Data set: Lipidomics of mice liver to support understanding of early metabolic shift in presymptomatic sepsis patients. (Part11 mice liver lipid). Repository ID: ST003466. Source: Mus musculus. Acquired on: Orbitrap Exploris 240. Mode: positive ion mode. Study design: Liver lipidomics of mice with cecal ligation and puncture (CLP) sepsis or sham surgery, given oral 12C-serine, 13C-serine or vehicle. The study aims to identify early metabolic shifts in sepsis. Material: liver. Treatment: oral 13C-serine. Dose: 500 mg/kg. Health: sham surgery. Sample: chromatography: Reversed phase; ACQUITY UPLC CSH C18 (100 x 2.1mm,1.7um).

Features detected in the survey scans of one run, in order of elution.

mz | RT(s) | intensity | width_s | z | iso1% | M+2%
975.498 | 571 | 1.4e5 | 13 | - | - | -
859.305 | 571 | 1.4e5 | 9 | - | - | -
690.263 | 572 | 4.6e5 | 6 | 1 | 31 | -
983.311 | 572 | 2.9e5 | 11 | 1 | 81 | 58
936.232 | 572 | 1.6e5 | 6 | 1 | 94 | -
923.219 | 573 | 4.3e5 | 10 | 1 | 75 | 39
283.175 | 573 | 1.6e5 | 90 | - | - | -
969.297 | 573 | 1.4e5 | 6 | - | - | -
897.184 | 573 | 8.7e5 | 11 | 1 | 56 | 29
928.250 | 573 | 4.7e5 | 11 | - | - | -
982.311 | 573 | 2.7e5 | 9 | - | - | -
922.216 | 574 | 4.6e5 | 9 | - | - | -
1046.205 | 574 | 1.5e5 | 3 | - | - | -
932.620 | 574 | 1.4e5 | 6 | - | - | -
232.928 | 575 | 1.5e5 | 86 | - | - | -
596.573 | 576 | 3.5e5 | 4 | - | - | -
582.556 | 577 | 1.9e5 | 5 | - | - | -
736.540 | 577 | 1.7e5 | 7 | - | - | -
424.363 | 577 | 1.6e5 | 10 | - | - | -
783.637 | 577 | 2.7e5 | 5 | - | - | -
1098.012 | 578 | 7.0e5 | 5 | 1 | 82 | 37
1370.094 | 580 | 1.2e6 | 7 | 1 | 86 | 50
967.566 | 580 | 5.8e5 | 4 | - | - | -
868.654 | 580 | 5.4e5 | 15 | 1 | 82 | -
918.560 | 580 | 4.5e5 | 5 | - | - | -
815.615 | 580 | 1.1e6 | 7 | - | - | -
768.554 | 580 | 9.4e5 | 9 | 1 | 50 | -
895.558 | 580 | 9.0e5 | 14 | - | - | -
865.640 | 580 | 7.4e5 | 9 | 1 | 84 | -
522.515 | 580 | 5.7e5 | 10 | - | - | -
1237.366 | 580 | 5.1e5 | 5 | - | - | -
1260.372 | 581 | 7.4e5 | 6 | - | - | -
425.280 | 581 | 6.7e5 | 10 | - | - | -
969.569 | 581 | 6.3e5 | 3 | - | - | -
227.449 | 581 | 5.1e5 | 7 | - | - | -
528.411 | 581 | 3.8e5 | 3 | - | - | -
759.573 | 582 | 7.7e5 | 12 | - | - | -
202.653 | 582 | 1.1e6 | 10 | - | - | -
1226.380 | 582 | 6.8e5 | 4 | 2 | 204 | -
883.688 | 582 | 6.4e5 | 9 | - | - | -
720.548 | 582 | 6.4e5 | 7 | - | - | -
794.599 | 582 | 5.8e5 | 9 | - | - | -
892.543 | 582 | 5.4e5 | 12 | - | - | -
1234.373 | 582 | 4.7e5 | 7 | 2 | 124 | -
202.898 | 582 | 4.2e5 | 11 | - | - | -
526.433 | 582 | 3.9e5 | 10 | - | - | -
900.571 | 583 | 1.4e6 | 12 | 1 | 60 | -
829.576 | 583 | 1.3e6 | 8 | 2 | 108 | -
822.594 | 583 | 1.3e6 | 6 | - | - | -
1260.878 | 583 | 9.7e5 | 10 | 2 | 122 | -
917.557 | 583 | 8.1e5 | 12 | - | - | -
816.540 | 583 | 6.8e5 | 10 | - | - | -
202.647 | 583 | 6.2e5 | 10 | - | - | -
1228.358 | 583 | 5.9e5 | 4 | 2 | 155 | -
876.503 | 583 | 5.7e5 | 11 | - | - | -
833.639 | 583 | 4.9e5 | 10 | - | - | -
830.502 | 584 | 8.9e5 | 12 | 1 | 48 | -
864.071 | 584 | 5.7e5 | 10 | - | - | -
896.560 | 584 | 5.5e5 | 10 | - | - | -
820.551 | 584 | 1.2e6 | 8 | 2 | 101 | -
806.570 | 584 | 5.3e5 | 14 | - | - | -
301.216 | 584 | 5.2e5 | 6 | - | - | -
823.099 | 584 | 5.0e5 | 4 | - | - | -
1225.350 | 584 | 4.5e5 | 9 | 2 | 155 | -
798.600 | 584 | 4.4e5 | 7 | - | - | -
787.554 | 584 | 3.8e5 | 9 | - | - | -
424.778 | 585 | 1.1e6 | 10 | - | - | -
830.581 | 585 | 9.3e5 | 4 | - | - | -
851.560 | 585 | 8.0e5 | 11 | - | - | -
1261.879 | 585 | 6.4e5 | 9 | 2 | 81 | -
202.904 | 585 | 5.5e5 | 10 | - | - | -
916.549 | 585 | 4.3e5 | 4 | - | - | -
1235.876 | 585 | 3.8e5 | 3 | - | - | -
994.558 | 586 | 6.6e5 | 14 | 1 | 88 | -
925.272 | 586 | 5.0e5 | 5 | - | - | -
227.452 | 586 | 3.0e5 | 7 | - | - | -
966.561 | 586 | 8.8e5 | 14 | - | - | -
890.539 | 586 | 7.1e5 | 13 | - | - | -
863.566 | 586 | 5.7e5 | 10 | - | - | -
824.555 | 587 | 7.2e5 | 11 | - | - | -
818.567 | 588 | 1.4e6 | 9 | 1 | 66 | -
962.539 | 588 | 7.4e5 | 15 | - | - | -
926.215 | 588 | 3.8e5 | 7 | - | - | -
869.654 | 588 | 3.7e5 | 7 | - | - | -
968.561 | 588 | 3.3e5 | 5 | - | - | -
224.128 | 588 | 1.1e6 | 324 | 1 | 14 | -
951.252 | 588 | 6.7e5 | 8 | 1 | 81 | 50
926.267 | 588 | 3.0e5 | 5 | - | - | -
860.607 | 588 | 2.3e5 | 4 | - | - | -
858.600 | 589 | 7.8e5 | 9 | - | - | -
916.117 | 589 | 2.7e5 | 7 | - | - | -
528.411 | 589 | 2.2e5 | 17 | - | - | -
354.285 | 589 | 2.1e5 | 3 | - | - | -
878.579 | 589 | 2.0e5 | 4 | - | - | -
891.284 | 590 | 3.9e5 | 7 | - | - | -
890.280 | 590 | 3.6e5 | 7 | - | - | -
917.116 | 590 | 3.1e5 | 7 | - | - | -
804.489 | 590 | 2.0e5 | 15 | - | - | -
901.139 | 590 | 1.9e5 | 6 | - | - | -
331.248 | 590 | 1.7e5 | 3 | - | - | -
927.214 | 590 | 1.6e5 | 5 | - | - | -
921.201 | 590 | 1.6e5 | 3 | - | - | -
700.427 | 590 | 1.5e5 | 3 | - | - | -
950.248 | 590 | 7.5e5 | 7 | - | - | -
936.232 | 590 | 6.8e5 | 7 | 1 | 82 | 74
878.158 | 590 | 1.7e5 | 4 | - | - | -
915.117 | 591 | 3.7e5 | 8 | - | - | -
610.184 | 591 | 1.8e5 | 19 | - | - | -
940.230 | 591 | 1.7e5 | 4 | - | - | -
440.358 | 591 | 1.7e5 | 17 | - | - | -
1044.202 | 592 | 2.5e5 | 11 | 1 | 93 | -
899.137 | 592 | 2.0e5 | 6 | - | - | -
1046.204 | 593 | 2.7e5 | 11 | - | - | -
228.105 | 593 | 1.9e5 | 16 | - | - | -
288.922 | 594 | 2.9e5 | 13 | - | - | -
702.545 | 594 | 1.7e5 | 11 | - | - | -
282.905 | 595 | 3.1e5 | 14 | - | - | -
214.918 | 595 | 2.4e5 | 17 | - | - | -
350.893 | 597 | 2.4e5 | 15 | - | - | -
750.543 | 602 | 5.1e5 | 10 | 1 | 54 | -
710.516 | 602 | 2.2e5 | 5 | - | - | -
512.416 | 602 | 2.0e5 | 15 | - | - | -
762.234 | 602 | 1.6e5 | 3 | - | - | -
749.590 | 602 | 2.5e5 | 6 | - | - | -
1003.250 | 602 | 1.8e5 | 4 | 1 | 63 | -
848.616 | 603 | 5.7e5 | 12 | - | - | -
733.551 | 603 | 1.8e5 | 3 | - | - | -
222.112 | 604 | 2.0e5 | 17 | - | - | -
824.608 | 604 | 1.7e5 | 5 | - | - | -
616.464 | 604 | 1.7e5 | 15 | - | - | -
413.279 | 604 | 5.9e5 | 7 | - | - | -
841.580 | 604 | 3.6e5 | 10 | - | - | -
855.574 | 604 | 3.5e5 | 10 | - | - | -
922.516 | 604 | 3.2e5 | 3 | - | - | -
665.464 | 604 | 1.7e5 | 3 | - | - | -
424.363 | 604 | 1.7e5 | 9 | - | - | -
861.524 | 604 | 1.6e5 | 5 | - | - | -
942.561 | 605 | 1.0e6 | 10 | 1 | 70 | -
866.541 | 605 | 7.4e5 | 10 | 1 | 49 | -
906.548 | 605 | 5.4e5 | 12 | - | - | -
844.653 | 605 | 4.8e5 | 12 | - | - | -
840.571 | 605 | 3.9e5 | 9 | - | - | -
848.558 | 605 | 3.0e5 | 11 | - | - | -
586.521 | 605 | 2.3e5 | 7 | - | - | -
862.634 | 605 | 2.2e5 | 5 | - | - | -
818.608 | 606 | 1.4e6 | 10 | - | - | -
786.477 | 606 | 1.3e6 | 9 | - | - | -
806.575 | 606 | 9.8e5 | 10 | - | - | -
840.069 | 606 | 7.9e5 | 8 | - | - | -
786.750 | 606 | 7.0e5 | 10 | - | - | -
892.544 | 606 | 5.0e5 | 10 | - | - | -
859.691 | 606 | 4.8e5 | 9 | - | - | -
760.236 | 606 | 4.0e5 | 8 | - | - | -
1003.529 | 606 | 2.8e5 | 7 | - | - | -
514.394 | 606 | 1.9e5 | 5 | - | - | -
412.778 | 606 | 1.0e6 | 9 | - | - | -
794.606 | 606 | 8.1e5 | 8 | 1 | 53 | -
203.081 | 606 | 5.8e5 | 8 | - | - | -
1201.880 | 606 | 5.3e5 | 7 | 2 | 104 | -
827.562 | 606 | 5.0e5 | 9 | - | - | -
860.523 | 606 | 4.9e5 | 11 | - | - | -
1190.386 | 606 | 4.8e5 | 8 | 2 | 157 | -
1232.365 | 606 | 4.4e5 | 6 | 2 | 100 | -
748.586 | 607 | 6.6e5 | 10 | - | - | -
1012.268 | 607 | 5.4e5 | 11 | - | - | -
873.561 | 607 | 4.5e5 | 8 | 2 | 105 | -
477.756 | 607 | 4.4e5 | 9 | - | - | -
1000.513 | 607 | 4.2e5 | 10 | 1 | 82 | -
928.527 | 607 | 4.0e5 | 11 | - | - | -
958.532 | 607 | 3.8e5 | 9 | - | - | -
227.451 | 607 | 3.2e5 | 10 | - | - | -
496.421 | 607 | 2.0e5 | 26 | - | - | -
203.086 | 608 | 1.2e6 | 8 | - | - | -
819.607 | 608 | 9.3e5 | 9 | 1 | 30 | -
893.559 | 608 | 8.3e5 | 11 | 1 | 62 | -
970.556 | 608 | 7.7e5 | 12 | 1 | 73 | -
944.563 | 608 | 6.7e5 | 10 | 1 | 79 | -
868.545 | 608 | 5.2e5 | 8 | - | - | -
1006.527 | 608 | 5.0e5 | 7 | - | - | -
939.542 | 608 | 4.7e5 | 12 | - | - | -
835.555 | 608 | 4.2e5 | 9 | - | - | -
1198.371 | 608 | 4.1e5 | 6 | 2 | 175 | -
807.077 | 608 | 3.8e5 | 8 | 2 | 98 | -
1240.358 | 608 | 3.7e5 | 7 | - | - | -
1015.268 | 608 | 3.4e5 | 13 | - | - | -
830.642 | 608 | 3.1e5 | 10 | - | - | -
790.536 | 608 | 3.0e5 | 10 | - | - | -
856.578 | 608 | 2.9e5 | 6 | - | - | -
797.591 | 608 | 1.5e6 | 8 | 2 | 94 | -
805.575 | 608 | 1.4e6 | 8 | 2 | 124 | -
839.569 | 608 | 9.1e5 | 8 | - | - | -
1224.377 | 608 | 7.2e5 | 8 | 2 | 177 | -
787.480 | 608 | 6.9e5 | 10 | - | - | -
1020.538 | 608 | 4.7e5 | 8 | - | - | -
1233.367 | 608 | 4.6e5 | 8 | 2 | 80 | -
1201.379 | 608 | 4.5e5 | 5 | - | - | -
845.654 | 608 | 4.2e5 | 12 | - | - | -
854.574 | 608 | 3.9e5 | 10 | - | - | -
842.083 | 608 | 3.4e5 | 10 | - | - | -
860.695 | 608 | 3.0e5 | 10 | - | - | -
413.781 | 608 | 2.4e5 | 12 | - | - | -
984.235 | 609 | 1.5e6 | 9 | 1 | 88 | 92
907.556 | 609 | 5.6e5 | 11 | - | - | -
1191.886 | 609 | 3.6e5 | 8 | - | - | -
938.539 | 609 | 9.2e5 | 13 | - | - | -
1248.370 | 609 | 4.2e5 | 6 | - | - | -
834.553 | 609 | 2.3e5 | 6 | 2 | 159 | -
878.578 | 610 | 4.3e5 | 8 | - | - | -
528.411 | 610 | 2.0e5 | 10 | - | - | -
1014.266 | 611 | 5.9e5 | 10 | - | - | -
1449.091 | 611 | 3.9e5 | 5 | 1 | 101 | -
740.518 | 611 | 2.8e5 | 7 | - | - | -
988.236 | 611 | 4.7e5 | 10 | - | - | -
822.598 | 611 | 4.2e5 | 10 | - | - | -
755.523 | 611 | 1.9e5 | 8 | - | - | -
293.247 | 611 | 1.9e5 | 7 | - | - | -
929.522 | 611 | 1.9e5 | 6 | - | - | -
1013.266 | 612 | 5.6e5 | 12 | - | - | -
869.542 | 612 | 1.5e5 | 5 | - | - | -
864.530 | 612 | 1.5e5 | 5 | - | - | -
762.628 | 613 | 3.1e5 | 9 | - | - | -
438.379 | 613 | 2.7e5 | 37 | - | - | -
1016.267 | 613 | 1.9e5 | 5 | - | - | -
1027.283 | 613 | 1.4e5 | 3 | - | - | -
700.588 | 613 | 8.5e5 | 7 | 1 | 50 | -
720.545 | 613 | 4.2e5 | 12 | - | - | -
946.570 | 613 | 1.7e5 | 5 | - | - | -
608.526 | 613 | 1.5e5 | 7 | - | - | -
699.566 | 614 | 1.6e5 | 5 | - | - | -
523.451 | 615 | 4.5e5 | 7 | 1 | 43 | -
790.656 | 615 | 3.6e5 | 5 | 1 | 68 | -
796.582 | 615 | 3.3e5 | 12 | - | - | -
1100.267 | 615 | 3.2e5 | 9 | - | - | -
714.601 | 615 | 2.9e5 | 3 | - | - | -
1072.232 | 615 | 2.1e5 | 9 | - | - | -
762.586 | 615 | 2.1e5 | 5 | - | - | -
756.555 | 615 | 2.1e5 | 3 | - | - | -
1049.200 | 615 | 1.9e5 | 9 | 1 | 44 | -
1045.204 | 616 | 1.2e6 | 11 | 1 | 103 | 63
1074.235 | 616 | 2.0e5 | 8 | 1 | 55 | 42
1073.233 | 617 | 1.8e5 | 9 | - | - | -
1044.203 | 618 | 1.2e6 | 11 | - | - | -
1101.264 | 618 | 3.5e5 | 9 | 1 | 86 | -
214.918 | 619 | 2.4e5 | 15 | - | - | -
418.880 | 619 | 1.5e5 | 9 | - | - | -
288.922 | 619 | 2.8e5 | 9 | - | - | -
350.893 | 620 | 2.5e5 | 8 | - | - | -
802.284 | 622 | 3.7e5 | 7 | - | - | -
760.462 | 623 | 1.8e5 | 13 | - | - | -
893.282 | 623 | 2.4e5 | 5 | - | - | -
824.474 | 623 | 1.5e5 | 4 | - | - | -
371.241 | 624 | 9.4e5 | 16 | - | - | -
824.557 | 624 | 6.5e5 | 12 | 1 | 46 | -
832.579 | 624 | 4.5e5 | 4 | - | - | -
855.149 | 624 | 3.5e5 | 8 | 1 | 67 | 79
803.285 | 624 | 3.3e5 | 8 | 1 | 78 | 36
508.582 | 624 | 3.2e5 | 9 | - | - | -
982.311 | 624 | 2.2e5 | 4 | - | - | -
350.254 | 624 | 1.9e5 | 14 | - | - | -
686.550 | 624 | 1.8e5 | 5 | - | - | -
572.437 | 624 | 1.6e5 | 12 | - | - | -
814.525 | 624 | 1.6e5 | 5 | - | - | -
890.282 | 625 | 4.4e5 | 8 | 1 | 81 | -
804.489 | 625 | 2.5e5 | 7 | - | - | -
890.462 | 625 | 1.9e5 | 4 | - | - | -
817.192 | 625 | 1.3e6 | 9 | - | - | -
874.487 | 625 | 1.2e6 | 16 | - | - | -
819.192 | 625 | 1.0e6 | 8 | 1 | 52 | 36
850.624 | 625 | 9.7e5 | 10 | 1 | 32 | -
684.556 | 625 | 2.9e5 | 9 | - | - | -
880.264 | 625 | 1.9e5 | 6 | - | - | -
927.249 | 625 | 1.8e5 | 5 | - | - | -
876.266 | 626 | 8.4e5 | 9 | 1 | 81 | 90
870.599 | 626 | 3.7e5 | 8 | - | - | -
689.513 | 626 | 3.3e5 | 4 | - | - | -
556.442 | 626 | 2.5e5 | 10 | - | - | -
867.471 | 626 | 2.1e5 | 4 | - | - | -
812.518 | 627 | 1.2e6 | 16 | - | - | -
852.507 | 627 | 1.2e6 | 13 | - | - | -
613.480 | 627 | 2.6e5 | 6 | - | - | -
387.214 | 627 | 1.9e5 | 7 | - | - | -
858.512 | 627 | 1.8e5 | 7 | - | - | -
782.568 | 627 | 1.1e6 | 10 | 1 | 39 | -
745.621 | 627 | 7.6e5 | 9 | - | - | -
331.248 | 627 | 4.7e5 | 5 | - | - | -
1194.289 | 627 | 3.7e5 | 3 | - | - | -
871.600 | 627 | 3.3e5 | 5 | - | - | -
861.237 | 627 | 3.3e5 | 7 | - | - | -
236.168 | 627 | 3.2e5 | 16 | - | - | -
926.255 | 627 | 3.1e5 | 10 | - | - | -
860.237 | 627 | 2.8e5 | 8 | - | - | -
371.101 | 627 | 2.4e5 | 18 | - | - | -
514.394 | 627 | 2.3e5 | 7 | - | - | -
718.575 | 628 | 1.3e6 | 9 | 1 | 47 | -
836.615 | 628 | 7.6e5 | 9 | - | - | -
1182.793 | 628 | 6.2e5 | 9 | 2 | 102 | -
936.459 | 628 | 4.1e5 | 15 | - | - | -
879.266 | 628 | 4.0e5 | 8 | - | - | -
854.514 | 628 | 3.3e5 | 11 | - | - | -
1032.313 | 628 | 3.2e5 | 11 | - | - | -
274.274 | 628 | 3.0e5 | 76 | - | - | -
614.485 | 628 | 2.6e5 | 14 | - | - | -
827.630 | 628 | 2.4e5 | 6 | - | - | -
1171.802 | 629 | 7.3e5 | 5 | 2 | 78 | -
942.477 | 629 | 4.3e5 | 15 | - | - | -
842.476 | 629 | 2.9e5 | 10 | - | - | -
222.112 | 629 | 2.8e5 | 80 | - | - | -
452.395 | 629 | 2.0e5 | 12 | - | - | -
904.472 | 629 | 2.0e5 | 8 | - | - | -
787.529 | 629 | 1.2e6 | 9 | 2 | 89 | -
818.194 | 629 | 1.1e6 | 9 | - | - | -
627.534 | 629 | 7.9e5 | 8 | 1 | 40 | -
1020.219 | 629 | 7.1e5 | 12 | - | - | -
1431.001 | 629 | 6.1e5 | 7 | 1 | 91 | 65
875.492 | 629 | 5.8e5 | 15 | - | - | -
963.252 | 629 | 5.6e5 | 6 | - | - | -
355.070 | 629 | 5.4e5 | 9 | - | - | -
999.397 | 629 | 4.5e5 | 7 | - | - | -
524.454 | 629 | 3.9e5 | 10 | - | - | -
1002.215 | 629 | 3.7e5 | 5 | - | - | -
824.474 | 629 | 2.4e5 | 8 | - | - | -
807.509 | 630 | 1.2e6 | 11 | 1 | 39 | -
748.586 | 630 | 9.2e5 | 10 | 1 | 52 | -
1021.216 | 630 | 8.2e5 | 12 | 1 | 71 | -
813.521 | 630 | 8.1e5 | 16 | - | - | -
999.153 | 630 | 7.1e5 | 9 | - | - | -
740.557 | 630 | 6.6e5 | 9 | - | - | -
746.625 | 630 | 4.1e5 | 8 | - | - | -
759.573 | 630 | 4.1e5 | 13 | - | - | -
853.508 | 630 | 8.2e5 | 12 | - | - | -
704.413 | 630 | 5.8e5 | 9 | - | - | -
523.451 | 630 | 5.3e5 | 11 | - | - | -
1025.299 | 630 | 5.0e5 | 12 | - | - | -
227.450 | 630 | 4.1e5 | 10 | - | - | -
1384.973 | 630 | 4.0e5 | 8 | - | - | -
1171.301 | 630 | 3.7e5 | 10 | - | - | -
267.211 | 630 | 3.7e5 | 8 | - | - | -
780.568 | 630 | 3.6e5 | 5 | - | - | -
203.086 | 631 | 1.4e6 | 10 | - | - | -
359.029 | 631 | 6.4e5 | 5 | - | - | -
778.587 | 631 | 6.2e5 | 8 | - | - | -
299.062 | 631 | 4.0e5 | 9 | - | - | -
737.632 | 631 | 3.8e5 | 8 | - | - | -
836.529 | 631 | 3.4e5 | 12 | - | - | -
791.579 | 631 | 2.5e5 | 5 | - | - | -
790.657 | 631 | 2.2e5 | 7 | - | - | -
696.504 | 631 | 2.2e5 | 9 | - | - | -
659.547 | 631 | 2.0e5 | 5 | - | - | -
1019.217 | 632 | 8.4e5 | 12 | - | - | -
746.558 | 632 | 6.5e5 | 8 | - | - | -
268.978 | 632 | 4.4e5 | 9 | - | - | -
688.446 | 632 | 2.4e5 | 7 | - | - | -
867.471 | 632 | 2.4e5 | 7 | - | - | -
432.280 | 632 | 2.2e5 | 11 | - | - | -
752.564 | 632 | 8.0e5 | 9 | - | - | -
848.507 | 632 | 5.7e5 | 10 | 1 | 75 | -
964.251 | 632 | 5.1e5 | 10 | - | - | -
1023.214 | 632 | 4.4e5 | 10 | - | - | -
748.543 | 632 | 3.9e5 | 11 | - | - | -
1385.979 | 632 | 3.7e5 | 5 | - | - | -
285.010 | 632 | 2.5e5 | 12 | - | - | -
528.411 | 632 | 2.1e5 | 14 | - | - | -
694.496 | 633 | 1.5e6 | 10 | 1 | 53 | -
796.621 | 633 | 7.5e5 | 9 | 1 | 55 | -
1347.883 | 633 | 4.9e5 | 9 | 1 | 85 | 58
851.520 | 633 | 3.1e5 | 7 | - | - | -
779.595 | 633 | 3.1e5 | 8 | - | - | -
424.363 | 633 | 2.4e5 | 5 | - | - | -
245.100 | 633 | 1.5e5 | 40 | - | - | -
1370.957 | 634 | 1.2e6 | 7 | 1 | 90 | 47
721.507 | 634 | 7.7e5 | 10 | - | - | -
1039.314 | 634 | 5.8e5 | 16 | - | - | -
372.244 | 634 | 2.6e5 | 6 | - | - | -
1004.444 | 634 | 2.4e5 | 5 | - | - | -
828.493 | 634 | 2.2e5 | 5 | - | - | -
1225.890 | 634 | 5.1e5 | 5 | - | - | -
1046.203 | 634 | 3.3e5 | 11 | - | - | -
285.221 | 634 | 2.5e5 | 8 | - | - | -
242.121 | 634 | 2.2e5 | 157 | - | - | -
904.470 | 634 | 2.1e5 | 6 | - | - | -
258.098 | 634 | 1.9e5 | 155 | - | - | -
842.477 | 634 | 1.6e5 | 5 | - | - | -
537.535 | 636 | 3.2e5 | 13 | - | - | -
816.550 | 636 | 2.2e5 | 10 | - | - | -
350.254 | 636 | 1.8e5 | 31 | - | - | -
540.453 | 636 | 1.0e6 | 11 | 1 | 35 | 9
232.928 | 636 | 2.0e5 | 144 | - | - | -
388.254 | 637 | 2.0e5 | 55 | - | - | -
798.598 | 637 | 1.9e5 | 3 | - | - | -
820.622 | 638 | 9.2e5 | 15 | 1 | 52 | -
540.535 | 640 | 2.4e5 | 11 | 1 | 53 | -
985.237 | 640 | 9.1e5 | 11 | 1 | 94 | -
214.918 | 640 | 2.7e5 | 156 | - | - | -
539.446 | 641 | 1.8e5 | 12 | - | - | -
1012.263 | 642 | 1.6e5 | 7 | 1 | 76 | 83
984.236 | 642 | 1.0e6 | 11 | - | - | -
790.611 | 644 | 2.2e5 | 17 | - | - | -
824.616 | 647 | 6.9e5 | 17 | 1 | 55 | 18
862.632 | 648 | 2.4e5 | 17 | 1 | 51 | -
823.641 | 651 | 1.6e5 | 13 | - | - | -
